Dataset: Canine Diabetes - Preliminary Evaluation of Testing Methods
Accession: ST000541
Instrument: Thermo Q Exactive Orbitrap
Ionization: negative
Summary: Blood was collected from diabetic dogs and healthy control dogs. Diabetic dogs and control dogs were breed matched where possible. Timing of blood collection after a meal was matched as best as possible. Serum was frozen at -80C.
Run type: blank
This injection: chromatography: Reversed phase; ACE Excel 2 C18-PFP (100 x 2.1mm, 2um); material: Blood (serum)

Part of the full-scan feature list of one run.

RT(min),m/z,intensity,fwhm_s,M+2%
0.71,384.7180,5.8e6,1,-
0.71,558.5938,5.4e6,1,-
0.71,500.6354,5.2e6,1,-
0.71,794.4226,4.6e6,1,83
0.71,446.6709,4.5e6,1,-
0.71,330.7534,4.2e6,2,-
0.71,564.5839,3.7e6,1,-
0.71,618.5494,3.6e6,1,98
0.71,792.4257,3.4e6,1,-
0.71,678.5052,3.0e6,1,64
0.71,388.7121,3.0e6,1,-
0.71,676.5084,2.6e6,1,-
0.71,440.6797,2.5e6,1,-
0.71,798.4165,2.4e6,1,-
0.71,382.7210,2.3e6,2,-
0.71,506.6254,2.2e6,1,-
0.71,622.5422,1.9e6,1,-
0.71,649.5255,1.9e6,1,-
0.71,648.5274,1.8e6,1,-
0.71,590.5685,1.8e6,1,-
0.71,448.6679,1.8e6,1,-
0.71,556.5967,1.6e6,1,-
0.71,616.5526,1.6e6,1,-
0.71,790.4285,1.6e6,1,-
0.71,498.6386,1.6e6,1,-
0.71,647.5288,1.6e6,1,-
0.71,591.5668,1.6e6,1,-
0.71,566.5808,1.4e6,1,-
0.71,736.4641,1.4e6,1,81
0.71,274.7919,1.4e6,3,-
0.71,650.5239,1.3e6,1,-
0.71,674.5114,1.2e6,1,-
0.71,588.5717,1.1e6,1,-
0.71,800.4130,1.1e6,1,-
0.71,854.3789,1.1e6,1,48
0.71,332.7506,1.0e6,2,-
0.71,390.7091,9.9e5,1,-
0.71,592.5639,9.8e5,1,-
0.71,852.3815,9.8e5,1,-
0.71,646.5304,9.3e5,1,-
0.71,651.5220,9.3e5,1,-
0.71,764.4450,9.3e5,1,-
0.71,707.4844,9.1e5,1,-
0.71,734.4671,8.7e5,1,-
0.71,682.4987,8.4e5,1,-
0.71,824.4006,7.8e5,1,-
0.71,766.4414,7.4e5,1,-
0.71,825.3998,7.0e5,1,-
0.71,767.4409,6.7e5,1,-
0.71,587.5729,6.2e5,1,-
0.71,705.4876,6.1e5,1,-
0.71,709.4821,6.0e5,1,-
0.71,508.6215,5.9e5,1,-
0.71,970.2954,5.8e5,1,75
0.71,850.3845,5.8e5,1,-
0.71,763.4457,5.5e5,1,-
0.71,645.5323,5.0e5,1,-
0.71,505.6257,5.0e5,1,-
0.71,968.2994,4.5e5,1,-
0.71,450.6648,4.3e5,1,-
0.71,614.5557,4.2e5,1,-
0.71,821.4046,3.9e5,1,-
0.71,531.6116,3.5e5,1,-
0.71,563.5821,3.5e5,1,-
0.71,788.4318,3.4e5,1,-
0.71,882.3592,3.4e5,1,-
0.71,92.9276,7.0e7,4,-
0.71,94.9246,4.6e7,4,-
0.71,152.8836,2.6e7,3,-
0.71,150.8865,2.4e7,3,-
0.71,210.8422,1.6e7,3,-
0.71,154.8806,8.4e6,3,-
0.71,212.8392,8.2e6,3,-
0.71,96.9217,7.9e6,4,-
0.71,214.8363,1.8e6,3,-
0.71,156.8776,1.0e6,3,-
0.73,160.8421,9.0e6,2,98
0.73,164.8359,3.0e6,2,11
0.73,170.8468,5.7e5,1,-
0.73,158.8466,5.5e5,2,-
0.73,168.8496,5.0e5,1,-
0.74,176.8368,3.7e5,3,-
0.74,80.9744,1.4e7,5,-
0.74,82.9714,6.6e6,5,1
0.75,197.8078,2.1e7,6,52
0.75,195.8109,1.6e7,6,-
0.75,201.8018,2.5e6,6,9
0.75,193.8155,9.2e5,6,-
0.75,140.9939,8.8e5,2,38
0.75,139.9975,4.2e5,2,-
0.75,202.9981,1.8e6,2,2
0.75,177.0018,1.4e6,3,2
0.75,202.0017,1.4e6,2,-
0.75,176.0055,6.9e5,3,-
0.75,201.0055,3.4e5,2,-
0.76,132.9950,1.0e6,4,1
0.77,204.9794,5.0e5,2,-
0.78,154.8984,9.1e5,6,65
0.79,146.9466,2.5e6,5,34
0.79,204.9050,4.0e5,3,-
